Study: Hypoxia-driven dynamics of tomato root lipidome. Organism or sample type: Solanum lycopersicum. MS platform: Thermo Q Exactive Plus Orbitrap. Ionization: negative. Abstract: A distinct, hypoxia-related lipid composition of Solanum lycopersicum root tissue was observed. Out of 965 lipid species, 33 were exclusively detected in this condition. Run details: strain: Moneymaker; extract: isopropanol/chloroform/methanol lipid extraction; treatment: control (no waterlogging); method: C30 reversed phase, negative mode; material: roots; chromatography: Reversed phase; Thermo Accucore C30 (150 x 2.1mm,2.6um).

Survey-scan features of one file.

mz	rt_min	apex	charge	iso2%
187.9258	0.06	1.5e5	-	-
247.8795	0.09	1.2e5	-	-
132.9147	0.09	9.3e4	-	-
102.9401	0.09	8.6e4	-	-
372.8863	0.14	7.2e4	-	-
115.8798	0.19	1.1e5	-	-
144.8666	0.22	9.0e4	-	-
335.9122	0.26	1.3e5	1	-
160.9344	0.33	2.2e5	-	-
159.9381	0.34	6.3e4	-	-
168.8353	0.34	5.2e4	-	-
112.9883	0.34	5.0e4	-	-
100.9245	0.43	4.0e5	-	-
116.8868	0.43	6.1e4	-	-
144.9175	0.46	9.4e4	-	-
112.9977	0.53	6.5e4	-	-
115.9609	0.55	9.9e4	-	-
112.9883	0.55	5.0e4	-	-
222.8778	0.67	6.2e4	-	-
117.9239	0.69	1.7e5	-	-
115.9155	0.69	1.2e5	-	-
170.8323	0.72	6.4e4	-	-
144.8673	0.77	5.0e4	-	-
100.9245	0.78	3.6e5	-	-
342.8550	0.79	2.2e5	-	-
106.0396	0.79	5.8e4	-	-
183.8970	0.83	3.0e5	-	-
163.8392	0.83	2.7e5	-	-
173.8682	0.83	1.7e5	-	-
112.9812	0.86	2.7e5	-	-
160.9783	0.86	1.9e5	-	-
332.9921	0.86	1.6e5	-	-
172.9404	0.89	4.6e5	-	-
300.7491	0.89	4.6e5	-	-
210.9823	0.89	4.5e5	-	-
302.8356	0.89	4.5e5	-	-
220.8707	0.89	4.5e5	-	-
224.8188	0.89	4.4e5	-	-
328.8384	0.89	4.4e5	-	-
348.1010	0.89	4.2e5	-	-
306.9193	0.89	4.1e5	-	-
242.7902	0.89	4.0e5	-	-
314.8616	0.89	4.0e5	-	-
294.8037	0.89	3.8e5	-	-
210.8418	0.89	3.8e5	-	-
425.1589	0.89	3.8e5	-	-
348.0541	0.89	3.8e5	-	-
330.8356	0.89	3.8e5	-	-
318.8095	0.89	3.7e5	-	-
137.0344	0.89	3.7e5	-	-
119.9457	0.89	3.6e5	-	-
272.8772	0.89	3.6e5	-	-
250.0567	0.89	3.6e5	-	-
302.7462	0.89	3.6e5	-	-
132.8666	0.89	3.5e5	-	-
296.8904	0.89	3.4e5	-	-
371.1385	0.89	3.4e5	-	-
154.8796	0.89	3.3e5	-	-
391.0804	0.89	3.2e5	-	-
242.0248	0.89	3.2e5	-	-
252.8192	0.89	3.1e5	-	-
555.1642	0.89	3.1e5	-	-
374.1248	0.89	3.1e5	-	-
298.7519	0.89	3.1e5	-	-
162.9114	0.89	3.0e5	-	-
145.0131	0.89	3.0e5	-	-
455.1693	0.89	3.0e5	-	-
316.9480	0.89	3.0e5	-	-
310.7778	0.89	3.0e5	-	-
361.0700	0.89	2.9e5	-	-
215.0324	0.89	2.9e5	-	-
324.8903	0.89	2.8e5	-	-
357.1227	0.89	2.6e5	-	-
421.0912	0.89	2.6e5	-	-
495.1998	0.89	2.6e5	-	-
406.8546	0.89	2.6e5	-	-
240.7931	0.89	2.5e5	-	-
228.9932	0.89	2.5e5	-	-
308.7808	0.89	2.4e5	-	-
176.8885	0.89	2.4e5	-	-
340.8644	0.89	2.3e5	-	-
396.8256	0.89	2.3e5	-	-
170.8538	0.89	2.2e5	-	-
288.8587	0.89	2.2e5	-	-
354.8407	0.89	2.1e5	-	-
248.8712	0.89	2.0e5	-	-
565.1926	0.89	2.0e5	-	-
298.8878	0.89	2.0e5	-	-
196.0245	0.89	1.9e5	-	-
134.8639	0.89	1.9e5	-	-
202.8916	0.89	1.9e5	-	-
341.1011	0.89	1.8e5	-	-
296.8009	0.89	1.8e5	-	-
309.1191	0.89	1.8e5	-	-
112.0026	0.89	1.7e5	-	-
178.8856	0.89	1.7e5	-	-
254.1398	0.89	1.6e5	-	-
419.1567	0.89	1.6e5	-	-
211.0179	0.89	1.6e5	-	-
549.2548	0.89	1.4e5	-	-
364.8693	0.89	1.4e5	-	-
122.9246	0.89	1.3e5	-	-
327.1218	0.91	4.5e5	-	-
320.8066	0.91	4.3e5	-	-
262.8480	0.91	4.2e5	-	-
218.8736	0.91	4.1e5	-	-
369.1322	0.91	4.0e5	-	-
348.8960	0.91	3.7e5	-	-
358.0829	0.91	3.3e5	-	-
365.1369	0.91	3.0e5	-	-
112.9802	0.91	3.0e5	-	-
463.1831	0.91	3.0e5	-	-
184.8308	0.91	2.9e5	-	-
507.2449	0.91	2.8e5	-	-
453.1535	0.91	2.8e5	-	-
390.8808	0.91	2.4e5	-	-
188.9146	0.91	2.4e5	-	-
297.1111	0.91	2.4e5	-	-
327.1117	0.91	2.4e5	-	-
213.9633	0.91	2.3e5	-	-
277.1193	0.91	2.3e5	-	-
182.8337	0.91	2.2e5	-	-
391.1623	0.91	2.1e5	-	-
491.2139	0.91	2.1e5	-	-
296.0824	0.91	2.0e5	-	-
179.0553	0.91	1.9e5	-	-
127.0367	0.91	1.8e5	-	-
481.1846	0.91	1.8e5	-	-
139.0059	0.91	1.8e5	-	-
383.1480	0.91	1.7e5	-	-
299.0905	0.91	1.7e5	-	-
238.8422	0.91	1.7e5	-	-
129.9745	0.91	1.7e5	-	-
411.1429	0.91	1.6e5	-	-
296.8824	0.91	1.5e5	-	-
248.0928	0.91	1.5e5	-	-
381.1321	0.91	1.3e5	-	-
416.8832	0.91	1.2e5	-	-
212.9205	0.94	4.4e5	-	-
379.1619	0.94	4.3e5	-	-
172.0243	0.94	3.5e5	-	-
112.9449	0.94	3.4e5	-	-
421.1724	0.94	2.5e5	-	-
286.8537	0.94	2.2e5	-	-
405.1404	0.94	1.9e5	-	-
204.0508	0.94	1.9e5	-	-
427.1734	0.94	1.9e5	-	-
187.0604	0.94	1.8e5	-	-
225.0612	0.94	1.8e5	-	-
377.1462	0.94	1.8e5	-	-
410.0755	0.94	1.5e5	-	-
465.1989	0.97	4.1e5	-	-
301.0716	0.97	4.0e5	-	-
129.9616	0.97	3.6e5	-	-
467.2046	0.97	3.5e5	-	-
469.2206	0.97	3.2e5	-	-
234.0699	0.97	3.2e5	-	-
505.2293	0.97	3.2e5	-	-
483.2002	0.97	3.1e5	-	-
279.1003	0.97	3.1e5	-	-
112.9883	0.97	2.9e5	-	-
307.0956	0.97	2.8e5	-	-
291.1353	0.97	2.6e5	-	-
450.2069	0.97	2.3e5	-	-
295.0955	0.97	2.3e5	-	-
461.2033	0.97	1.8e5	-	-
305.1244	0.97	1.8e5	-	-
361.1509	0.97	1.7e5	-	-
130.9625	0.97	1.5e5	-	-
419.1926	0.97	1.4e5	-	-
311.1268	0.97	1.3e5	-	-
427.1561	0.97	1.2e5	-	-
359.1337	0.97	1.2e5	-	-
285.1345	0.99	4.6e5	-	-
130.9429	0.99	4.5e5	-	-
163.0238	0.99	4.4e5	-	-
241.1080	0.99	4.1e5	-	-
193.0499	0.99	4.0e5	-	-
303.1088	0.99	4.0e5	-	-
186.1128	0.99	3.9e5	-	-
167.0340	0.99	3.8e5	-	-
271.1190	0.99	3.6e5	-	-
203.0919	0.99	3.6e5	-	-
273.1346	0.99	3.6e5	-	-
249.0615	0.99	3.6e5	-	-
293.0801	0.99	3.6e5	-	-
214.1444	0.99	3.5e5	-	-
278.0882	0.99	3.5e5	-	-
335.1618	0.99	3.5e5	-	-
231.0871	0.99	3.5e5	-	-
231.1235	0.99	3.4e5	-	-
189.0761	0.99	3.4e5	-	-
331.1400	0.99	3.3e5	-	-
161.0809	0.99	3.3e5	-	-
261.0980	0.99	3.1e5	-	-
245.1029	0.99	3.1e5	-	-
213.0764	0.99	3.0e5	-	-
433.1720	0.99	3.0e5	-	-
301.1197	0.99	3.0e5	-	-
259.1187	0.99	2.9e5	-	-
253.1081	0.99	2.9e5	-	-
273.0899	0.99	2.9e5	-	-
337.1416	0.99	2.9e5	-	-
351.1217	0.99	2.9e5	-	-
207.0657	0.99	2.9e5	-	-
301.1294	0.99	2.8e5	-	-
335.1267	0.99	2.8e5	-	-
161.0254	0.99	2.8e5	-	-
345.1557	0.99	2.8e5	-	-
358.1299	0.99	2.7e5	-	-
417.2133	0.99	2.7e5	-	-
267.1240	0.99	2.6e5	-	-
154.0136	0.99	2.5e5	-	-
127.0388	0.99	2.5e5	-	-
179.0341	0.99	2.5e5	-	-
569.2448	0.99	2.4e5	-	-
183.0655	0.99	2.4e5	-	-
265.1197	0.99	2.4e5	-	-
247.1186	0.99	2.3e5	-	-
393.1779	0.99	2.3e5	-	-
475.2189	0.99	2.2e5	-	-
136.0392	0.99	2.2e5	-	-
321.1110	0.99	2.2e5	-	-
195.0656	0.99	2.2e5	-	-
381.1667	0.99	2.2e5	-	-
463.2193	0.99	2.1e5	-	-
275.1502	0.99	2.1e5	-	-
143.0338	0.99	2.1e5	-	-
287.0022	0.99	2.1e5	-	-
263.1136	0.99	2.0e5	-	-
203.0556	0.99	2.0e5	-	-
333.1930	0.99	2.0e5	-	-
375.1667	0.99	2.0e5	-	-
233.1027	0.99	2.0e5	-	-
319.1315	0.99	2.0e5	-	-
287.1138	0.99	1.9e5	-	-
154.0499	0.99	1.9e5	-	-
297.1348	0.99	1.8e5	-	-
535.2760	0.99	1.8e5	-	-
431.1925	0.99	1.8e5	-	-
283.1188	0.99	1.8e5	-	-
445.1717	0.99	1.7e5	-	-
373.1870	0.99	1.7e5	-	-
359.1718	0.99	1.7e5	-	-
237.0766	0.99	1.6e5	-	-
329.1239	0.99	1.6e5	-	-
261.9142	0.99	1.6e5	-	-
309.1119	0.99	1.6e5	-	-
653.3026	0.99	1.6e5	-	-
223.0972	0.99	1.5e5	-	-
333.1558	0.99	1.5e5	-	-
373.1508	0.99	1.5e5	-	-
389.1822	0.99	1.4e5	-	-
263.1040	0.99	1.4e5	-	-
225.0765	0.99	1.4e5	-	-
161.0446	0.99	1.3e5	-	-
651.2871	0.99	1.3e5	-	-
153.0546	0.99	1.3e5	-	-
219.0870	0.99	1.2e5	-	-
113.0594	0.99	1.2e5	-	-
127.0752	0.99	1.1e5	-	-
283.1552	1.02	4.6e5	-	-
225.1129	1.02	4.5e5	-	-
303.1451	1.02	4.4e5	-	-
238.0719	1.02	4.1e5	-	-
117.0179	1.02	4.0e5	-	-
285.1709	1.02	3.8e5	-	-
209.0814	1.02	3.8e5	-	-
479.2139	1.02	3.5e5	-	-
301.1657	1.02	3.5e5	-	-
497.2241	1.02	3.4e5	-	-
143.0702	1.02	3.4e5	-	-
311.1866	1.02	3.4e5	-	-
341.1971	1.02	3.2e5	-	-
305.1178	1.02	3.2e5	-	-
155.0703	1.02	3.1e5	-	-
163.0391	1.02	3.1e5	-	-
301.2022	1.02	3.0e5	-	-
271.1553	1.02	3.0e5	-	-
245.1394	1.02	2.9e5	-	-
103.0386	1.02	2.9e5	-	-
135.0439	1.02	2.8e5	-	-
347.1714	1.02	2.7e5	-	-
166.0500	1.02	2.6e5	-	-
168.0293	1.02	2.5e5	-	-
243.0872	1.02	2.4e5	-	-
155.1067	1.02	2.3e5	-	-
311.1504	1.02	2.3e5	-	-
583.2602	1.02	2.3e5	-	-
345.2283	1.02	2.3e5	-	-
236.0925	1.02	2.3e5	-	-
259.1551	1.02	2.2e5	-	-
125.0959	1.02	2.2e5	-	-
343.1401	1.02	2.1e5	-	-
611.2556	1.02	2.1e5	-	-
275.1138	1.02	2.0e5	-	-
357.1921	1.02	1.9e5	-	-
115.0387	1.02	1.8e5	-	-
118.0285	1.02	1.8e5	-	-
313.2022	1.02	1.8e5	-	-
195.1020	1.02	1.7e5	-	-
401.1820	1.02	1.6e5	-	-
265.1443	1.02	1.6e5	-	-
343.1763	1.02	1.6e5	-	-
247.0820	1.02	1.5e5	-	-
167.0705	1.02	1.5e5	-	-
359.2080	1.02	1.3e5	-	-
289.1659	1.02	1.3e5	-	-
205.0863	1.02	1.3e5	-	-
533.2606	1.02	1.2e5	-	-
387.1665	1.02	1.2e5	-	-
101.0229	1.02	1.0e5	-	-
231.1598	1.05	3.8e5	-	-
307.1552	1.05	2.9e5	-	-
343.2128	1.05	2.8e5	-	-
241.0869	1.05	2.6e5	-	-
327.1815	1.05	2.2e5	-	-
135.0287	1.05	1.1e5	-	-
267.0875	1.05	1.1e5	-	-
199.1333	1.07	3.7e5	-	-
271.0282	1.07	3.4e5	-	-
251.0173	1.07	2.8e5	-	-
188.0281	1.07	2.7e5	-	-
232.0435	1.07	1.9e5	-	-
259.1915	1.07	1.3e5	-	-
150.0008	1.07	1.1e5	-	-
329.0855	1.07	1.0e5	-	-
185.1175	1.10	4.0e5	-	-
217.1441	1.10	2.3e5	-	-
639.3752	1.10	1.6e5	-	-
353.1971	1.10	1.1e5	-	-
346.2026	1.13	2.0e5	-	-
283.1917	1.13	1.9e5	-	-
197.1176	1.13	1.6e5	-	-
963.4801	1.13	1.5e5	-	-
439.1958	1.13	1.3e5	-	-
296.1503	1.15	3.9e5	-	-
299.1500	1.15	3.9e5	-	-
209.1541	1.15	2.7e5	-	-
423.1637	1.15	2.5e5	-	-
329.1971	1.15	2.3e5	-	-
318.1920	1.15	2.2e5	-	-
285.2071	1.15	2.1e5	-	-
381.1533	1.15	2.0e5	-	-
213.1490	1.15	2.0e5	-	-
269.1759	1.15	1.9e5	-	-
101.0593	1.15	1.9e5	-	-
287.2227	1.15	1.8e5	-	-
277.1445	1.15	1.6e5	-	-
307.1916	1.15	1.5e5	-	-
177.0912	1.15	1.4e5	-	-
639.2870	1.15	1.0e5	-	-
340.2128	1.15	9.7e4	-	-
191.1070	1.15	7.9e4	-	-
255.1601	1.18	4.4e5	-	-
331.1495	1.18	4.4e5	-	-
435.2235	1.18	4.0e5	-	-
207.1385	1.18	4.0e5	-	-
392.0934	1.18	3.5e5	-	-
223.1698	1.18	3.3e5	1	-
279.1601	1.18	3.0e5	-	-
325.1659	1.18	3.0e5	-	-
257.1758	1.18	2.9e5	-	-
225.1492	1.18	2.6e5	-	-
224.0924	1.18	2.4e5	-	-
211.1334	1.18	2.2e5	-	-
625.3592	1.18	1.5e5	-	-
428.0698	1.18	1.4e5	-	-
355.2128	1.18	1.4e5	-	-
245.1757	1.18	1.2e5	-	-
210.0767	1.18	1.1e5	-	-
180.0657	1.18	1.1e5	-	-
158.9675	1.18	1.0e5	-	-
297.2072	1.18	1.0e5	-	-
159.0393	1.18	8.8e4	-	-
335.1868	1.18	7.1e4	-	-
201.1489	1.21	4.4e5	1	-
242.0820	1.21	3.7e5	-	-
281.1757	1.21	2.2e5	-	-
215.1647	1.21	1.8e5	-	-
418.0408	1.21	1.7e5	-	-
268.1556	1.21	1.6e5	-	-
341.2333	1.21	1.4e5	-	-
357.2283	1.21	1.3e5	-	-
339.2329	1.21	1.3e5	-	-
397.1480	1.21	1.2e5	-	-
116.9465	1.21	9.5e4	-	-
361.1329	1.21	8.9e4	-	-
291.1602	1.21	8.7e4	-	-
172.8292	1.23	3.8e5	-	-
165.8363	1.23	3.4e5	-	-
271.1915	1.23	2.5e5	-	-
153.8674	1.23	2.2e5	-	-
333.1353	1.23	2.1e5	-	-
296.0320	1.23	1.9e5	-	-
511.0956	1.23	1.8e5	-	-
155.8646	1.23	1.3e5	-	-
144.0655	1.23	1.2e5	-	-
288.0309	1.23	1.2e5	-	-
167.8333	1.23	1.2e5	-	-
